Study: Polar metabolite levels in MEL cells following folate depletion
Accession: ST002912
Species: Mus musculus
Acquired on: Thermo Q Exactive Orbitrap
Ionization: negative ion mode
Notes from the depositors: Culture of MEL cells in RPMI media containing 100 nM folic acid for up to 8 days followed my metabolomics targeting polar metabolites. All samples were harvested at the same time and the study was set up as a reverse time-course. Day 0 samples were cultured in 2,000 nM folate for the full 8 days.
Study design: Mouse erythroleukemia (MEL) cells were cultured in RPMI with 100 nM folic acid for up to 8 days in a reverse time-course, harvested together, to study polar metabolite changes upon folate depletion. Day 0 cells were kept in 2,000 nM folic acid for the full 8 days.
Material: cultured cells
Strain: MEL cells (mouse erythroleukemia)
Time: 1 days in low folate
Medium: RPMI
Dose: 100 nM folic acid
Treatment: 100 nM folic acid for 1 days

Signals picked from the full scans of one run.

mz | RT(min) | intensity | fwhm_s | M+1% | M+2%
89.025 | 6.31 | 7.3e7 | 23 | 0 | -
90.028 | 6.31 | 2.6e6 | 24 | - | -
391.034 | 6.31 | 1.7e6 | 24 | 15 | -
365.038 | 6.31 | 1.5e6 | 33 | - | -
177.041 | 6.31 | 1.0e6 | 92 | - | -
203.083 | 6.31 | 8.6e5 | 20 | - | -
290.041 | 6.31 | 8.5e5 | 29 | 22 | -
307.049 | 6.31 | 7.8e5 | 24 | - | -
263.041 | 6.31 | 7.2e5 | 35 | 14 | -
135.030 | 6.31 | 6.8e5 | 23 | - | -
83.014 | 6.31 | 6.3e5 | 39 | - | -
348.030 | 6.31 | 6.2e5 | 36 | - | -
384.052 | 6.31 | 5.7e5 | 27 | - | -
99.009 | 6.33 | 3.0e6 | 46 | 5 | -
142.999 | 6.33 | 2.7e6 | 36 | - | -
102.020 | 6.33 | 1.4e6 | 22 | 6 | -
281.052 | 6.33 | 5.7e5 | 23 | - | -
129.020 | 6.36 | 2.6e7 | 47 | 6 | 1
112.988 | 6.36 | 2.9e6 | 33 | - | -
85.030 | 6.36 | 2.0e6 | 30 | 6 | -
234.034 | 6.36 | 8.5e5 | 83 | - | -
87.009 | 6.36 | 7.2e5 | 46 | - | -
226.997 | 6.38 | 6.3e6 | 66 | 6 | 31
190.036 | 6.38 | 5.2e6 | 39 | 7 | 2
347.027 | 6.38 | 4.7e6 | 36 | - | -
381.033 | 6.38 | 8.3e5 | 33 | 18 | -
364.053 | 6.38 | 7.9e5 | 33 | 17 | -
383.048 | 6.41 | 3.2e6 | 36 | - | -
148.044 | 6.41 | 1.4e6 | 24 | - | -
187.042 | 6.43 | 3.4e7 | 53 | 7 | -
289.038 | 6.43 | 9.1e6 | 27 | - | -
233.031 | 6.43 | 8.9e6 | 83 | - | -
173.010 | 6.43 | 8.3e6 | 67 | 8 | -
186.046 | 6.43 | 8.1e6 | 52 | 7 | 28
221.013 | 6.43 | 3.9e6 | 6 | - | -
288.042 | 6.43 | 2.2e6 | 29 | - | -
154.058 | 6.43 | 1.8e6 | 23 | - | -
163.025 | 6.43 | 8.1e5 | 60 | 7 | -
115.021 | 6.43 | 5.6e5 | 42 | - | -
89.025 | 6.55 | 6.9e7 | 14 | 3 | -
128.036 | 6.57 | 1.8e6 | 20 | - | -
94.981 | 6.65 | 1.8e6 | 6 | - | -
94.981 | 6.72 | 1.6e6 | 13 | - | -
142.999 | 6.77 | 1.8e6 | 12 | - | -
119.035 | 6.94 | 9.5e5 | 34 | - | -
155.002 | 6.96 | 1.4e6 | 81 | - | -
89.025 | 6.99 | 1.6e7 | 23 | - | -
141.017 | 7.05 | 1.7e6 | 11 | - | -
94.981 | 7.09 | 9.1e5 | 11 | - | -
119.035 | 7.09 | 9.1e5 | 16 | - | -
217.004 | 7.13 | 9.9e5 | 21 | 6 | -
174.993 | 7.13 | 6.4e5 | 32 | - | -
142.999 | 7.17 | 1.8e6 | 23 | - | -
128.036 | 7.20 | 3.5e7 | 11 | 6 | 1
320.063 | 7.20 | 4.8e6 | 9 | 13 | 2
302.053 | 7.20 | 2.6e6 | 9 | 13 | -
338.074 | 7.20 | 9.4e5 | 9 | - | -
146.046 | 7.24 | 5.1e6 | 9 | 6 | -
350.111 | 7.24 | 1.6e6 | 9 | 13 | -
203.068 | 7.24 | 1.0e6 | 9 | - | -
309.074 | 7.24 | 9.8e5 | 9 | 13 | -
155.010 | 7.24 | 7.3e5 | 9 | - | -
203.020 | 7.24 | 7.3e5 | 11 | - | -
123.902 | 7.24 | 5.8e5 | 75 | - | -
254.016 | 7.28 | 1.6e7 | 43 | 7 | 2
236.005 | 7.28 | 3.6e6 | 36 | 7 | 2
122.086 | 7.28 | 2.8e6 | 11 | - | -
116.072 | 7.28 | 1.6e6 | 14 | 5 | -
192.034 | 7.28 | 1.0e6 | 11 | 8 | 5
89.025 | 7.32 | 3.7e6 | 7 | - | -
157.026 | 7.32 | 8.4e5 | 11 | - | -
173.057 | 7.36 | 6.6e5 | 11 | 9 | -
102.020 | 7.36 | 6.0e5 | 25 | - | -
101.025 | 7.39 | 6.1e5 | 135 | - | -
114.056 | 7.43 | 3.6e7 | 16 | 5 | -
128.036 | 7.43 | 1.8e6 | 9 | - | -
391.034 | 7.43 | 1.3e6 | 25 | 14 | -
130.023 | 7.43 | 1.1e6 | 80 | - | -
135.030 | 7.43 | 7.3e5 | 21 | - | -
191.020 | 7.47 | 2.2e7 | 69 | 7 | 2
120.070 | 7.47 | 1.7e6 | 16 | - | -
294.994 | 7.47 | 6.2e5 | 23 | - | -
94.981 | 7.58 | 7.2e6 | 27 | - | -
180.067 | 7.66 | 7.6e6 | 16 | 10 | -
111.009 | 7.66 | 2.4e6 | 71 | - | -
87.009 | 7.66 | 9.0e5 | 23 | - | -
142.999 | 7.66 | 7.1e5 | 14 | - | -
159.030 | 7.66 | 6.0e5 | 14 | - | -
190.094 | 7.70 | 4.6e6 | 16 | - | -
135.030 | 7.74 | 8.1e5 | 16 | - | -
105.020 | 7.81 | 1.6e6 | 16 | 4 | -
172.959 | 7.81 | 1.0e6 | 9 | - | -
166.055 | 7.81 | 8.3e5 | 76 | 7 | -
100.986 | 7.85 | 1.4e6 | 25 | - | -
87.009 | 7.85 | 8.7e5 | 14 | - | -
403.557 | 7.97 | 2.3e6 | 18 | 30 | -
254.698 | 7.97 | 1.6e6 | 16 | 27 | -
808.125 | 7.97 | 9.3e5 | 18 | 28 | 10
99.009 | 8.08 | 1.2e6 | 16 | - | -
85.030 | 8.08 | 9.4e5 | 14 | - | -
87.009 | 8.12 | 8.7e5 | 16 | - | -
100.986 | 8.16 | 1.3e6 | 32 | - | -
165.020 | 8.20 | 6.4e5 | 78 | - | -
287.053 | 8.28 | 2.7e6 | 16 | 12 | 3
89.025 | 8.28 | 1.9e6 | 16 | - | -
383.048 | 8.31 | 3.3e6 | 78 | - | -
99.009 | 8.31 | 1.1e6 | 12 | - | -
381.033 | 8.35 | 7.6e5 | 62 | - | -
94.981 | 8.39 | 7.7e6 | 23 | - | -
245.044 | 8.43 | 2.4e7 | 14 | 6 | 2
211.002 | 8.43 | 3.4e6 | 14 | 6 | -
267.026 | 8.43 | 6.3e5 | 12 | - | -
437.072 | 8.43 | 6.1e5 | 12 | 13 | -
165.041 | 8.47 | 1.1e7 | 14 | 6 | 1
163.025 | 8.47 | 2.5e6 | 23 | 6 | -
309.064 | 8.47 | 1.9e6 | 9 | 10 | -
307.049 | 8.47 | 8.5e5 | 11 | - | -
353.055 | 8.47 | 7.2e5 | 11 | - | -
365.055 | 8.47 | 6.8e5 | 9 | - | -
572.083 | 8.47 | 6.3e5 | 16 | 19 | -
135.030 | 8.51 | 3.8e7 | 14 | 4 | 1
279.054 | 8.51 | 6.5e6 | 9 | 8 | -
327.058 | 8.51 | 3.7e6 | 11 | 12 | 3
335.044 | 8.51 | 2.8e6 | 14 | 13 | -
132.868 | 8.51 | 1.5e6 | 55 | - | -
278.057 | 8.51 | 1.4e6 | 9 | - | -
334.048 | 8.51 | 7.2e5 | 14 | - | -
199.002 | 8.54 | 1.1e6 | 16 | - | -
270.947 | 8.54 | 1.0e6 | 11 | - | -
272.945 | 8.54 | 9.6e5 | 16 | - | -
197.808 | 8.54 | 6.9e5 | 14 | - | -
96.970 | 8.58 | 2.2e7 | 9 | - | -
98.967 | 8.62 | 9.8e6 | 11 | - | -
111.009 | 8.62 | 4.5e6 | 9 | - | -
245.008 | 8.62 | 1.4e6 | 25 | - | -
174.013 | 8.62 | 1.3e6 | 30 | 17 | -
128.036 | 8.66 | 2.3e6 | 9 | - | -
87.009 | 8.66 | 1.9e6 | 16 | - | -
294.994 | 8.66 | 9.1e5 | 11 | - | -
227.006 | 8.66 | 7.5e5 | 32 | - | -
175.025 | 8.70 | 6.3e6 | 16 | 7 | -
94.925 | 8.70 | 1.6e6 | 20 | - | -
144.870 | 8.70 | 7.2e5 | 20 | - | -
146.867 | 8.70 | 7.0e5 | 18 | - | -
89.025 | 8.73 | 3.4e6 | 21 | - | -
92.928 | 8.73 | 2.3e6 | 23 | - | -
105.020 | 8.73 | 2.0e6 | 9 | - | -
115.004 | 8.73 | 1.4e6 | 18 | - | -
112.986 | 8.73 | 1.3e6 | 11 | 14 | -
180.991 | 8.73 | 9.6e5 | 18 | - | -
144.007 | 8.73 | 7.8e5 | 18 | - | -
326.066 | 8.73 | 6.1e5 | 14 | - | -
145.015 | 8.77 | 5.5e7 | 16 | 5 | 1
112.988 | 8.77 | 2.9e6 | 23 | 7 | -
208.935 | 8.77 | 2.0e6 | 14 | - | -
214.997 | 8.77 | 1.5e6 | 18 | - | -
210.932 | 8.77 | 8.4e5 | 11 | - | -
244.024 | 8.81 | 3.7e6 | 20 | 7 | 36
130.015 | 8.81 | 1.4e6 | 27 | - | -
72.943 | 8.81 | 9.0e5 | 16 | - | -
215.033 | 8.85 | 5.6e7 | 11 | 7 | 35
96.970 | 8.85 | 3.0e7 | 20 | 1 | 38
173.010 | 8.85 | 1.9e7 | 32 | - | -
142.999 | 8.85 | 1.6e7 | 27 | 5 | -
147.030 | 8.85 | 1.0e7 | 50 | 5 | -
154.063 | 8.85 | 6.3e6 | 11 | 8 | -
118.051 | 8.85 | 5.5e6 | 11 | - | -
163.074 | 8.85 | 5.3e6 | 14 | - | -
308.100 | 8.85 | 3.1e6 | 11 | 11 | -
209.031 | 8.85 | 2.8e6 | 64 | - | -
105.020 | 8.85 | 2.4e6 | 9 | - | -
206.031 | 8.85 | 2.2e6 | 34 | 7 | -
123.062 | 8.85 | 2.1e6 | 9 | - | -
378.099 | 8.85 | 1.8e6 | 14 | 13 | -
174.041 | 8.85 | 1.5e6 | 20 | - | -
161.010 | 8.85 | 1.1e6 | 52 | - | -
439.150 | 8.85 | 8.2e5 | 14 | - | -
71.014 | 8.85 | 6.9e5 | 34 | - | -
226.997 | 8.89 | 1.9e8 | 30 | 7 | 34
292.073 | 8.89 | 3.7e7 | 11 | 8 | 33
208.986 | 8.89 | 2.4e7 | 27 | 7 | 31
226.013 | 8.89 | 1.0e7 | 27 | 7 | 33
99.009 | 8.89 | 6.9e6 | 30 | 4 | -
111.009 | 8.89 | 5.5e6 | 43 | 5 | -
89.025 | 8.89 | 5.4e6 | 11 | 4 | -
117.020 | 8.89 | 1.8e6 | 41 | - | -
85.030 | 8.89 | 1.7e6 | 39 | - | -
166.028 | 8.89 | 1.4e6 | 9 | - | -
88.004 | 8.89 | 7.7e5 | 25 | - | -
242.081 | 8.92 | 1.2e7 | 11 | 9 | -
549.176 | 8.92 | 9.9e5 | 14 | 26 | 32
350.032 | 8.92 | 6.8e5 | 14 | - | -
197.808 | 8.96 | 9.0e5 | 14 | - | -
664.121 | 8.96 | 7.2e5 | 18 | 28 | -
195.811 | 8.96 | 6.9e5 | 11 | - | -
318.097 | 9.00 | 2.1e7 | 14 | 10 | 2
171.007 | 9.00 | 1.4e7 | 14 | 3 | -
256.096 | 9.00 | 2.4e6 | 14 | 11 | -
197.023 | 9.00 | 2.0e6 | 11 | - | -
101.025 | 9.00 | 1.3e6 | 32 | - | -
